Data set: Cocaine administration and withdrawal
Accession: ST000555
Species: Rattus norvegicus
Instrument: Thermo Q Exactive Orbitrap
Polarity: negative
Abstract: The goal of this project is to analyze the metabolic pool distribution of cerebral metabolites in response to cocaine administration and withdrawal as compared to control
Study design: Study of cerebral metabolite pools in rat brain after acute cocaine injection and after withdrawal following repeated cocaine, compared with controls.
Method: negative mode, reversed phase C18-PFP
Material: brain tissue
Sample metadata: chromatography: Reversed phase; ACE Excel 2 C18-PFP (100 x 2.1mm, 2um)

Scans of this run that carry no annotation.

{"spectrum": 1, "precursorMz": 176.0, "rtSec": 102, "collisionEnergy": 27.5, "Mz": [129.1, 132.2, 146.9, 147.9, 149.0, 157.1, 175.9], "height": [1, 1, 1, 6, 1, 1, 100]}

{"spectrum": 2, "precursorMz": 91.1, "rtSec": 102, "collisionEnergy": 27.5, "Mz": [58.9, 70.9, 88.9, 90.9], "height": [8, 9, 5, 100]}

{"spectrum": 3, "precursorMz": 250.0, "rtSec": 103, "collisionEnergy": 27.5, "Mz": [78.9, 126.1, 137.0, 169.1, 170.0, 177.0, 178.1, 179.9, 180.9, 205.1, 206.1, 221.0, 222.0, 227.6, 231.3, 232.1, 233.1, 250.2], "height": [73, 12, 7, 9, 13, 21, 6, 100, 2, 6, 6, 4, 2, 5, 16, 22, 3, 3]}

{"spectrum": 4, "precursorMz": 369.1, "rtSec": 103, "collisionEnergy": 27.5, "Mz": [158.1, 169.1, 181.0, 199.0, 202.0, 211.1, 213.1, 217.1, 231.1, 241.0, 243.1, 249.0, 261.0, 271.1, 279.1, 289.1, 296.2, 307.2, 309.1, 352.1], "height": [3, 10, 19, 64, 64, 11, 2, 3, 6, 4, 65, 20, 47, 21, 22, 5, 12, 5, 5, 100]}

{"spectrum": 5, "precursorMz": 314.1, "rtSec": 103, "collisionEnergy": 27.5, "Mz": [270.0], "height": [100]}

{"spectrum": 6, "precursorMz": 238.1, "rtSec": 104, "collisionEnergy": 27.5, "Mz": [194.0], "height": [100]}

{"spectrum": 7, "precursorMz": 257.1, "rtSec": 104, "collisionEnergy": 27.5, "Mz": [100.0, 123.9, 124.9, 130.0, 137.1, 139.0, 142.0, 167.0, 178.1, 194.2, 196.1, 201.2, 212.1, 213.1, 214.1, 238.0, 239.1, 240.1], "height": [13, 13, 100, 5, 7, 10, 3, 21, 2, 6, 34, 6, 4, 3, 21, 35, 6, 98]}

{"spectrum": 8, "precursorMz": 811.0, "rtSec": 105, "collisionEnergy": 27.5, "Mz": [410.3, 427.3, 495.1, 529.9, 532.0, 542.3, 575.5, 601.7, 638.4, 651.8, 669.2, 677.0, 680.5, 689.7, 691.1, 696.5, 699.3, 712.0, 713.2, 749.4, 751.6, 764.0, 764.8, 767.2, 774.4, 779.8, 791.6, 792.5], "height": [14, 8, 7, 6, 11, 7, 7, 6, 11, 8, 11, 12, 7, 8, 14, 25, 16, 15, 15, 6, 10, 6, 14, 15, 23, 100, 45, 19]}

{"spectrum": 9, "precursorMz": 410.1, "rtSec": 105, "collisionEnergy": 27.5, "Mz": [229.1, 273.2, 290.1, 349.2, 375.1, 392.1, 393.1], "height": [4, 8, 100, 5, 3, 24, 77]}

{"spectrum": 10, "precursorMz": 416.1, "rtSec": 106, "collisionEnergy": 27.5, "Mz": [125.0, 126.0, 158.0, 176.0, 205.8, 218.0, 222.9, 230.0, 290.1, 291.0, 373.1, 374.1, 375.2, 398.3, 399.1], "height": [100, 3, 3, 6, 2, 4, 3, 30, 28, 2, 31, 32, 4, 2, 7]}

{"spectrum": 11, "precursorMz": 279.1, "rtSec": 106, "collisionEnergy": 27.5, "Mz": [134.0, 144.0, 160.0, 235.0, 261.0], "height": [2, 4, 100, 5, 8]}

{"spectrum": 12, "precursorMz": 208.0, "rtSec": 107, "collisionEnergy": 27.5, "Mz": [108.9, 110.0, 166.0, 167.0, 208.0], "height": [100, 6, 22, 2, 24]}

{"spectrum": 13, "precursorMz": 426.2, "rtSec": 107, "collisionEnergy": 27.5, "Mz": [128.9, 135.0, 136.1, 157.9, 165.1, 176.1, 208.1, 218.1, 230.0, 231.0, 283.1, 290.0, 291.0, 347.2, 384.1], "height": [3, 100, 7, 16, 4, 5, 3, 8, 22, 3, 6, 63, 6, 8, 13]}

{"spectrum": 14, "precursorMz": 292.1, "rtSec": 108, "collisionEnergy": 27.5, "Mz": [101.1, 130.1, 161.0, 172.2, 202.0, 214.1, 232.0, 244.1, 273.5, 274.1], "height": [5, 14, 7, 5, 100, 3, 10, 40, 2, 5]}

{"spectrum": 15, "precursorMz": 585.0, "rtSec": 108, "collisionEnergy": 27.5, "Mz": [202.0, 244.0, 292.1], "height": [16, 6, 100]}

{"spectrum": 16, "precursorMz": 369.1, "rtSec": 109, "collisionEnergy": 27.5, "Mz": [158.1, 169.1, 181.1, 199.1, 202.0, 211.1, 213.0, 217.1, 231.0, 241.1, 243.0, 249.0, 261.1, 271.1, 279.1, 296.1, 309.2, 352.0], "height": [2, 8, 10, 41, 33, 7, 2, 3, 2, 3, 30, 12, 22, 11, 10, 6, 3, 100]}

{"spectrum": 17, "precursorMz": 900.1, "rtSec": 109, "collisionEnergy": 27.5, "Mz": [427.3, 517.2, 607.1], "height": [16, 28, 100]}

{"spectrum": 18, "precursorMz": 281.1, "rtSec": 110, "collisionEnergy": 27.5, "Mz": [135.0, 135.9, 191.0, 201.0, 249.1, 263.2], "height": [100, 7, 7, 4, 7, 6]}

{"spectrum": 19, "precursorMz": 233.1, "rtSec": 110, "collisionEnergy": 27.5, "Mz": [80.9, 97.0, 153.0, 154.0], "height": [4, 3, 100, 7]}

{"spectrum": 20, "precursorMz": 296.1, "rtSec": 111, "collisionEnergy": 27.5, "Mz": [133.0, 150.0, 151.1, 164.0, 191.0, 206.1, 264.2, 278.2], "height": [9, 100, 6, 22, 3, 13, 5, 4]}

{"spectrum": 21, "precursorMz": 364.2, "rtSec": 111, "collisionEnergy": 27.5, "Mz": [217.1, 277.1, 278.1], "height": [3, 100, 9]}

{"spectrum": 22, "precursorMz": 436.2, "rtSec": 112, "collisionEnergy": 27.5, "Mz": [274.1, 302.2, 316.1, 346.1, 347.2, 358.2, 376.1, 377.3, 392.1, 400.2, 418.1], "height": [13, 3, 5, 100, 13, 2, 13, 2, 2, 4, 11]}

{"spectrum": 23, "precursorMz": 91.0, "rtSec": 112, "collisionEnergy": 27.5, "Mz": [59.0, 71.0, 88.9, 90.9], "height": [5, 8, 4, 100]}

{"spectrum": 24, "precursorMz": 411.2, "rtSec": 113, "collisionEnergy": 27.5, "Mz": [127.9, 129.1, 133.9, 135.0, 281.1, 282.0, 367.2, 392.0, 393.3, 394.2], "height": [100, 3, 83, 2, 3, 17, 3, 3, 3, 3]}

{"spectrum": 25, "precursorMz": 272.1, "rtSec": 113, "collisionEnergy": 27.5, "Mz": [192.0, 193.1], "height": [100, 11]}

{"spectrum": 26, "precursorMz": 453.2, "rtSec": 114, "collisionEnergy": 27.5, "Mz": [184.0, 187.2, 201.2, 203.0, 213.1, 221.1, 231.0, 232.1, 267.1, 303.1, 304.2, 321.0, 337.1, 343.3, 434.2, 435.2], "height": [3, 4, 2, 5, 4, 9, 100, 11, 5, 15, 3, 6, 8, 5, 6, 10]}

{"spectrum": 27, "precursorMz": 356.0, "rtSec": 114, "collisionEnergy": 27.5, "Mz": [194.1, 275.1, 311.3, 312.1], "height": [100, 3, 3, 9]}

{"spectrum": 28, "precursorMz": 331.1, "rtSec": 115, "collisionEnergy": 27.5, "Mz": [128.0, 205.9, 249.0, 251.0, 252.1, 314.1], "height": [5, 3, 26, 100, 12, 3]}

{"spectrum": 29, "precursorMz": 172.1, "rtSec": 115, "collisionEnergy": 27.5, "Mz": [154.1, 172.0], "height": [100, 30]}

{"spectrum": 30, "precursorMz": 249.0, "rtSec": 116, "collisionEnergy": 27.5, "Mz": [134.9, 191.0], "height": [100, 3]}

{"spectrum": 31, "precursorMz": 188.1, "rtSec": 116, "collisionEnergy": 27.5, "Mz": [74.1, 99.9, 116.0, 126.1, 143.2, 143.9, 145.1, 170.1, 188.1], "height": [2, 8, 26, 5, 12, 100, 3, 4, 10]}

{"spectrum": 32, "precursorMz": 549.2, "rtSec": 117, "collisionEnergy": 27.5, "Mz": [190.0, 192.0, 196.1, 238.1, 284.3, 309.3, 310.2, 328.2, 343.1, 344.2, 352.1, 353.1, 354.1, 358.1, 359.2, 375.1, 376.2, 383.3, 387.1, 388.1, 446.2, 489.5, 490.2], "height": [29, 15, 25, 5, 4, 8, 21, 2, 11, 2, 55, 13, 47, 64, 5, 5, 2, 5, 100, 5, 2, 3, 3]}

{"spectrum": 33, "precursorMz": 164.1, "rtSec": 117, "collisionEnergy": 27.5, "Mz": [72.0, 147.0, 164.0], "height": [3, 100, 63]}

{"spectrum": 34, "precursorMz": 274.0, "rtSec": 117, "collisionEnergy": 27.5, "Mz": [192.0, 194.1], "height": [7, 100]}

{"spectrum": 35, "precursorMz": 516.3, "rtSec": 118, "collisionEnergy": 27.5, "Mz": [147.0, 164.0, 164.9, 166.9, 167.9, 242.0, 258.9, 260.1, 276.1, 277.0, 306.0, 350.9, 424.2, 425.3, 426.1, 428.2, 471.2, 473.1, 492.8, 497.2, 498.2, 499.1], "height": [11, 81, 5, 70, 10, 4, 100, 15, 2, 11, 6, 9, 7, 33, 7, 3, 3, 2, 2, 3, 4, 5]}

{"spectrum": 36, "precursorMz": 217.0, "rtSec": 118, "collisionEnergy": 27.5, "Mz": [79.9, 80.8, 96.9, 136.9, 138.1, 217.0], "height": [6, 16, 3, 100, 4, 10]}

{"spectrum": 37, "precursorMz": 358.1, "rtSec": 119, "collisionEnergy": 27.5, "Mz": [166.9, 168.0, 244.1, 314.9], "height": [100, 6, 2, 11]}

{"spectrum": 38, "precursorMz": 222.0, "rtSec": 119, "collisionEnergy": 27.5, "Mz": [178.0, 204.0], "height": [100, 3]}

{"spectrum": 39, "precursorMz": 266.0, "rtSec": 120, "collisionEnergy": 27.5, "Mz": [134.1, 222.1], "height": [100, 3]}

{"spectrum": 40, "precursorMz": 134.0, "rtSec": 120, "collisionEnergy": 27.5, "Mz": [100.9, 107.1, 114.9, 115.9, 134.0], "height": [1, 1, 1, 1, 100]}

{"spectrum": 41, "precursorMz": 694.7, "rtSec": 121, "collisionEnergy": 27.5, "Mz": [561.0, 562.1, 573.8, 583.1, 583.9, 584.5, 591.7, 663.6, 664.5, 670.6, 671.4, 676.6, 677.4, 685.4, 686.4], "height": [6, 3, 2, 57, 12, 2, 2, 28, 5, 11, 4, 24, 7, 100, 4]}

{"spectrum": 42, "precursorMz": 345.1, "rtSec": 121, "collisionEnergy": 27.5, "Mz": [263.1, 265.0, 266.1], "height": [18, 100, 16]}

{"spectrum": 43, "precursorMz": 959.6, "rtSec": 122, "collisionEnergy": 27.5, "Mz": [589.4, 594.0, 680.1, 681.3, 699.2, 702.2, 715.5, 716.3, 747.3, 764.1, 782.1, 785.2, 794.2, 814.4, 841.0, 847.1, 868.8, 889.2, 897.5, 909.7, 915.6, 927.1, 928.3, 929.9, 940.6, 941.5, 943.2, 959.3], "height": [27, 19, 70, 23, 19, 100, 44, 17, 26, 18, 19, 21, 18, 26, 26, 31, 45, 36, 21, 17, 29, 20, 29, 20, 78, 53, 44, 21]}

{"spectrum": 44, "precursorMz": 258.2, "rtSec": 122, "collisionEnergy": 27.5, "Mz": [129.1, 145.0, 146.1, 213.1, 214.2, 215.1, 216.0], "height": [2, 86, 7, 3, 100, 14, 7]}

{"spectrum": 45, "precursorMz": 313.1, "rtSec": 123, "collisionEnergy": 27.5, "Mz": [233.1, 234.1, 268.0, 269.1], "height": [100, 13, 10, 2]}

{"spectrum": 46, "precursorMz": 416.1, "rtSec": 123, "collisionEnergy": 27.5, "Mz": [192.1, 206.1, 223.0, 292.2, 293.1, 336.0, 354.1, 355.1, 372.1, 381.2, 397.9, 399.2], "height": [2, 7, 16, 100, 3, 61, 11, 4, 17, 5, 26, 42]}

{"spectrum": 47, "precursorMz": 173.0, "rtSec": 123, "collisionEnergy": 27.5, "Mz": [79.9, 92.9, 93.9, 108.9, 111.1, 131.1, 146.0, 147.0, 153.9, 154.9, 172.9], "height": [7, 28, 2, 3, 1, 3, 17, 1, 6, 2, 100]}

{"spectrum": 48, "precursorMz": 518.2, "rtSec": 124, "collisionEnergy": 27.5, "Mz": [194.1], "height": [100]}

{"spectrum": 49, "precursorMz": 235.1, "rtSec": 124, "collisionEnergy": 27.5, "Mz": [74.0, 160.0, 161.1, 191.0, 192.0], "height": [9, 100, 6, 60, 4]}

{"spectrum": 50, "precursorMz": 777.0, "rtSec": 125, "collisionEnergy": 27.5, "Mz": [258.0, 518.2, 540.2, 541.3], "height": [100, 14, 14, 5]}

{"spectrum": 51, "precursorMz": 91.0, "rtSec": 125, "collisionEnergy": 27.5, "Mz": [59.0, 71.0, 88.9, 90.9], "height": [6, 7, 3, 100]}
